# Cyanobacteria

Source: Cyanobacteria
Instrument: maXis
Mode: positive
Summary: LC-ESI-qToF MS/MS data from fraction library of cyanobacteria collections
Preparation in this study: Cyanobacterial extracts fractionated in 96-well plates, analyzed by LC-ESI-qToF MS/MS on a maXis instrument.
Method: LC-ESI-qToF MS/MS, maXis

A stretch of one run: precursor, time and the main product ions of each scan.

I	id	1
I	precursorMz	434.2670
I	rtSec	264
m/z,intensità
70.9104,1144
105.0674,1345
109.0625,1104
157.1018,1124
197.1298,1064
247.0250,1104
287.1642,1104
328.2020,1064
333.1713,1004
434.2617,10000
END

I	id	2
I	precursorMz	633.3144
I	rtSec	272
m/z,intensità
158.0704,1466
199.0729,1433
241.0845,3987
242.0843,2240
311.1643,2915
312.1684,1780
327.1304,1417
329.1703,10000
330.1705,2141
331.1863,2455
END

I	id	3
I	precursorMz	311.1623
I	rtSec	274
m/z,intensità
143.0812,297
209.0500,254
233.1124,374
255.1745,263
271.1636,380
273.1840,527
284.1690,239
301.2107,242
309.1361,316
311.1609,10000
END

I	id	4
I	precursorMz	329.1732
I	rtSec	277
m/z,intensità
135.0778,1400
201.0883,1417
202.0967,2013
229.0801,1108
241.0824,4568
242.0853,1120
284.1735,1340
311.1588,1274
327.1524,5073
329.1706,10000
END

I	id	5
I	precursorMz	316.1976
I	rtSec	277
m/z,intensità
131.0840,3000
173.1323,2601
199.1073,3200
209.9541,2200
245.1107,2240
258.2736,2161
297.1817,4200
301.2146,2601
314.1847,2841
316.1987,10000
END

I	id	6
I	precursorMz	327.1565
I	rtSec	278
m/z,intensità
91.0513,729
107.0494,716
151.1178,729
169.0998,1432
191.1179,842
199.1497,842
217.0521,779
273.1353,767
311.1634,980
327.1535,10000
END

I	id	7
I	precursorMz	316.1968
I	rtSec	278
m/z,intensità
167.0664,4180
175.0681,3806
180.9792,3955
229.0851,3656
229.1183,4180
257.9830,3806
288.2014,3656
297.1807,10000
298.1886,5972
299.2128,3881
END

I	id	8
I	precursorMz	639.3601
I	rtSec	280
m/z,intensità
163.0342,678
201.0872,881
202.0945,1898
253.0740,729
311.1579,670
313.1501,1161
329.1789,687
331.1865,10000
332.1899,3000
333.1428,754
END

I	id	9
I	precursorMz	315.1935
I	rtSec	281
m/z,intensità
84.9909,444
151.0052,444
155.0950,473
227.0412,444
253.1593,464
255.0789,570
297.1823,918
297.2488,560
313.1752,8481
315.1922,10000
END

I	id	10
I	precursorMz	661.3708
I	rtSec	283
m/z,intensità
209.0642,997
223.0686,2369
224.0820,1287
265.0748,1488
345.1379,1098
353.1683,10000
354.1772,1460
355.1822,1199
371.1824,1228
373.1989,1359
END

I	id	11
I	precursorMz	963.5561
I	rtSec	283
m/z,intensità
217.0499,2910
229.0527,3032
235.0626,5156
247.0609,7021
265.0737,2456
329.1378,10000
347.1524,5054
365.1602,2874
655.3475,6587
656.3507,2561
END

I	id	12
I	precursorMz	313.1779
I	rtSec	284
m/z,intensità
169.0982,248
204.1067,220
217.1205,263
223.0285,216
232.0953,198
275.1976,256
276.2041,270
279.2305,191
311.1613,770
313.1766,10000
END

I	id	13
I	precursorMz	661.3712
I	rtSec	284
m/z,intensità
139.1131,2454
142.0731,1126
223.0689,2588
224.0711,1294
241.0777,1865
265.0750,1210
331.1795,1445
353.1694,10000
359.2157,1227
371.1827,1664
END

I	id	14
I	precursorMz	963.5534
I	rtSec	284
m/z,intensità
217.0512,3022
247.0621,4949
265.0717,2622
329.1392,10000
330.1423,3140
347.1528,5542
348.1535,2045
365.1633,3467
537.2538,2030
655.3463,3748
END

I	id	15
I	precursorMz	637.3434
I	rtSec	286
m/z,intensità
135.0768,617
202.0942,1262
243.0970,3564
285.1550,441
313.1711,1561
314.1829,878
329.1583,821
331.1865,10000
332.1913,2335
347.1503,707
END

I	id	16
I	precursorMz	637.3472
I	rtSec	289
m/z,intensità
243.0978,5444
244.1032,959
313.1768,2487
314.1819,689
329.1383,453
329.1723,407
331.1866,10000
332.1899,1992
END

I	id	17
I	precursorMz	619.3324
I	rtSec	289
m/z,intensità
215.0370,1348
243.0998,4319
244.0979,911
309.2048,1493
310.2007,1625
311.1563,1255
313.1765,10000
315.1945,1823
331.1882,4585
332.1882,2074
END

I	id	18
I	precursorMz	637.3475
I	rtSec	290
m/z,intensità
243.0973,8384
244.0993,1726
313.1736,2468
314.1780,909
315.1950,475
329.1402,504
329.1704,793
331.1867,10000
332.1910,1947
353.1622,527
END

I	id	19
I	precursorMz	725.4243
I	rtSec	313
m/z,intensità
189.0878,908
191.0671,2238
206.0917,2410
235.0944,900
301.1446,1064
303.1216,1002
358.2138,798
363.2119,1526
375.2132,10000
376.2155,2394
END

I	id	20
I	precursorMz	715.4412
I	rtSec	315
m/z,intensità
189.0855,411
191.0672,714
363.2127,10000
364.2172,1965
365.2191,661
375.2120,3198
376.2149,803
377.2242,468
379.1826,449
385.1929,524
END

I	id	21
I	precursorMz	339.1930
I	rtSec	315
m/z,intensità
109.0612,1267
123.8627,780
137.0573,3691
161.0959,975
221.1888,794
249.1834,1393
277.1768,10000
278.1775,2410
323.2114,2075
339.1904,2062
END

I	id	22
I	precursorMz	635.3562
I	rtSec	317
m/z,intensità
147.0788,683
229.0818,2935
230.0842,584
329.1700,10000
330.1752,2489
331.1826,716
345.1364,677
363.1533,429
633.3492,402
END

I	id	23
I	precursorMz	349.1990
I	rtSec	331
m/z,intensità
129.0664,482
131.0798,464
133.1001,456
185.1479,540
229.1587,667
313.3492,482
329.1476,608
347.1660,659
347.2558,701
349.1984,10000
END

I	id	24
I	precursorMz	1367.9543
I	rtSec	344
m/z,intensità
413.2649,905
435.2853,797
439.2853,999
453.2949,4590
454.2953,1339
471.3050,10000
472.3110,4077
919.6279,5308
920.6289,2448
921.6307,688
END

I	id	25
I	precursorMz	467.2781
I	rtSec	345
m/z,intensità
109.1029,676
176.0254,819
275.0889,1171
287.1517,676
323.2308,923
397.3088,703
439.2733,1171
453.3013,741
464.7814,715
467.2754,10000
END

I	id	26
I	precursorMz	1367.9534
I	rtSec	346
m/z,intensità
328.2020,738
435.2824,1013
453.2952,3630
454.2993,2240
455.3031,687
467.2656,747
471.3056,10000
472.3100,3047
919.6199,4180
920.6307,3459
END

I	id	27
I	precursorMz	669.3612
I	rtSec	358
m/z,intensità
189.0517,10000
190.0525,1991
219.0621,3120
331.1926,3408
361.1583,1969
363.1778,3408
497.2519,3054
581.2760,2478
667.3456,4934
669.3554,4712
END

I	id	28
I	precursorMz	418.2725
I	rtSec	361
m/z,intensità
140.9266,862
151.1129,894
190.0546,911
341.1785,1187
359.0982,862
382.3187,911
387.3271,1171
416.2545,1415
416.3072,1203
418.2700,10000
END

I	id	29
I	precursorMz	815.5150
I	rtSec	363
m/z,intensità
123.0467,1320
333.0370,1191
411.1296,1191
418.2276,1255
418.2695,2340
419.2756,1724
421.2746,1766
434.2635,1553
453.1834,1213
815.5160,10000
END

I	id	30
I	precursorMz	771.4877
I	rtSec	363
m/z,intensità
135.0816,1068
192.9909,1068
231.1443,1126
276.0833,1126
295.2005,1088
311.1331,1359
395.2484,1165
405.1986,1107
434.1391,1165
771.4833,10000
END

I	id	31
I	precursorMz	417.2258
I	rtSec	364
m/z,intensità
191.0687,2668
227.1027,2064
228.1107,8315
229.1171,3159
273.1091,5254
274.1098,2515
288.1305,5942
289.1393,1854
305.1408,1783
417.2228,10000
END

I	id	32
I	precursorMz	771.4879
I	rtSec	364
m/z,intensità
266.1115,955
309.1039,919
313.1270,1243
356.1999,1460
381.1628,955
416.9653,937
458.1924,919
753.3766,1442
767.3771,1225
771.4808,10000
END

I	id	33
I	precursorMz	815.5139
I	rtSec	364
m/z,intensità
143.0706,979
165.0838,914
202.0957,881
401.1501,946
418.2638,1191
419.2733,1142
435.2884,1892
448.2100,865
811.4202,897
815.5076,10000
END

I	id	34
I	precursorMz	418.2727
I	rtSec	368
m/z,intensità
228.1120,1272
229.1164,721
236.8100,568
269.1217,748
273.1078,893
288.1322,1451
329.1374,839
330.1462,929
415.3345,767
418.2682,10000
END

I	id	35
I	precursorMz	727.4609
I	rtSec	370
m/z,intensità
178.0939,282
223.0229,287
229.1186,520
257.1050,321
326.1863,326
406.1932,348
652.8923,326
724.4084,437
725.3896,735
727.4575,10000
END

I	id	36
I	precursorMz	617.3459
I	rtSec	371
m/z,intensità
156.0857,592
163.0764,792
234.2717,632
255.0598,772
290.1953,612
327.1719,742
343.1473,652
347.1892,1133
463.6838,622
617.3440,10000
END

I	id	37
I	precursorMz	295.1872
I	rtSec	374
m/z,intensità
102.0940,756
121.0263,695
125.0998,849
129.0643,849
160.1299,1991
251.2302,833
276.1235,756
293.0869,803
293.2437,1652
295.1885,10000
END

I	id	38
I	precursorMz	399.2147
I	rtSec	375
m/z,intensità
119.0847,2229
207.1837,1208
227.1862,1208
271.1648,1354
310.1714,2104
357.1625,1188
379.2972,2250
397.2114,1417
397.3158,1500
399.2122,10000
END

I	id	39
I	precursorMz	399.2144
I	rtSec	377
m/z,intensità
119.0851,2139
147.1129,2139
159.1142,1460
293.2271,1431
337.2481,1858
339.1849,1431
379.2968,5737
380.3035,1681
397.3099,2537
399.2131,10000
END

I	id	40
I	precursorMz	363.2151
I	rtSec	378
m/z,intensità
99.0817,824
135.0423,781
187.1192,824
221.1333,723
244.1368,723
273.1435,1243
316.1137,781
349.1805,809
361.2325,1503
363.2137,10000
END

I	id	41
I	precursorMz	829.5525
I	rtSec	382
m/z,intensità
266.1468,920
304.1649,2040
305.1702,1366
322.1844,829
416.2539,3926
417.2590,1166
418.2713,6118
419.2704,2231
434.2632,10000
435.2681,2323
END

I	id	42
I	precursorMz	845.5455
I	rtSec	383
m/z,intensità
198.0842,861
199.0951,2961
231.0835,1786
304.1663,3467
305.1747,1880
306.1753,893
322.1739,2554
434.2660,10000
435.2714,3909
436.2747,830
END

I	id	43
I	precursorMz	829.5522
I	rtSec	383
m/z,intensità
198.0868,947
199.0959,808
304.1642,3313
305.1767,1489
416.2556,10000
417.2570,4434
418.2692,4712
419.2751,2194
434.2632,8374
435.2664,2852
END

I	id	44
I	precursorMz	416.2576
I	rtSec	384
m/z,intensità
105.0674,986
131.0843,784
177.1309,722
251.1746,668
269.1850,629
271.1511,737
337.2351,660
397.3001,1583
413.3069,901
416.2545,10000
END

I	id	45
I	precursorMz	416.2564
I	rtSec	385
m/z,intensità
185.0919,860
269.1934,1464
271.1539,2021
337.2337,1825
338.2418,1343
379.2957,1086
397.2996,1659
413.3064,1343
414.2867,995
416.2557,10000
END

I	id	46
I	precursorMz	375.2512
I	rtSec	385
m/z,intensità
105.0680,2198
122.0955,1020
131.0820,1218
171.1144,1483
190.1195,1126
215.1769,1166
229.1958,1086
255.1728,967
257.1881,1139
375.2491,10000
END

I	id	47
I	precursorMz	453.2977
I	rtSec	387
m/z,intensità
57.8981,903
175.1158,1111
212.0190,972
299.1398,955
362.1578,1129
363.1549,1372
439.2347,938
451.2334,938
451.3386,1267
453.2967,10000
END

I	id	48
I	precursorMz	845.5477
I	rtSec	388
m/z,intensità
198.0878,656
199.0914,1007
306.1432,1256
346.1772,5020
347.1755,1143
416.2530,830
417.2606,555
434.2652,10000
435.2694,2120
436.2694,419
END

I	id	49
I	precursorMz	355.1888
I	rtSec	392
m/z,intensità
123.0433,514
145.8961,261
191.0686,401
227.1021,293
228.1097,3091
229.1171,360
245.1111,626
316.1529,284
334.6773,311
355.1876,10000
END

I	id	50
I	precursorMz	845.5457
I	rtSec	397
m/z,intensità
198.0873,3367
199.0912,415
265.1448,518
282.1442,536
294.1447,666
432.2516,1443
433.2524,784
434.2664,10000
435.2678,2554
436.2743,734
END

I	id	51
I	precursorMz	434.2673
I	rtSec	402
m/z,intensità
267.1580,2983
299.1379,1006
306.1449,10000
307.1482,3340
308.1589,3213
332.1636,1896
416.2578,1260
431.3203,1376
432.2508,6206
434.2630,5757
END

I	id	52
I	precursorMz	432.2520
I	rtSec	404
m/z,intensità
227.1766,851
241.0897,649
280.1313,1011
306.1455,9033
307.1504,2330
308.1661,1213
332.1622,5767
333.1623,809
416.2593,915
432.2522,10000
END

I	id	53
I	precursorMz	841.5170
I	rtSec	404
m/z,intensità
306.1460,1997
318.1415,1277
332.1612,5488
333.1618,974
432.2493,10000
433.2536,3577
434.2663,4578
435.2711,1226
456.2003,784
838.4276,847
END

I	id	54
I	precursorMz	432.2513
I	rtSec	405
m/z,intensità
185.0789,1028
198.0885,1005
306.1425,3823
307.1481,854
308.1660,786
332.1620,1975
333.1564,843
429.2570,935
430.2570,854
432.2491,10000
END

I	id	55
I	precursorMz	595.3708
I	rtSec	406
m/z,intensità
173.0962,1428
177.0967,1255
259.1740,1272
271.1661,1306
278.1928,993
319.1630,10000
319.3212,1063
320.1656,3867
559.3432,1046
593.3464,1603
END

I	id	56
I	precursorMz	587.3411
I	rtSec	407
m/z,intensità
161.1087,730
191.1127,778
273.1120,648
297.0778,660
313.1464,10000
314.1515,1331
331.1566,1626
332.1599,978
389.1970,778
573.4042,860
END

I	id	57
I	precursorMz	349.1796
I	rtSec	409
m/z,intensità
120.0537,809
205.0083,746
230.7421,762
236.1367,948
293.0979,855
332.2240,762
333.2333,1089
345.2273,948
346.1672,824
349.1783,10000
END

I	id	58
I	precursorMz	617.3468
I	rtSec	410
m/z,intensità
201.0853,867
237.0718,559
255.0647,992
256.0693,751
273.1848,992
291.1947,676
313.1773,576
326.1477,651
614.3420,651
617.3437,10000
END

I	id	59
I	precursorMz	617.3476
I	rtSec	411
m/z,intensità
191.1125,775
253.1215,902
255.0614,1652
270.1594,775
291.1916,1004
345.1741,889
377.2313,826
576.2866,953
615.3735,826
617.3442,10000
END

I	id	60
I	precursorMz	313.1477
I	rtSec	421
m/z,intensità
175.9621,573
197.0210,533
229.0703,780
250.1413,563
272.0374,553
296.3200,523
311.2116,533
311.2527,10000
311.3196,573
313.1482,3464
END
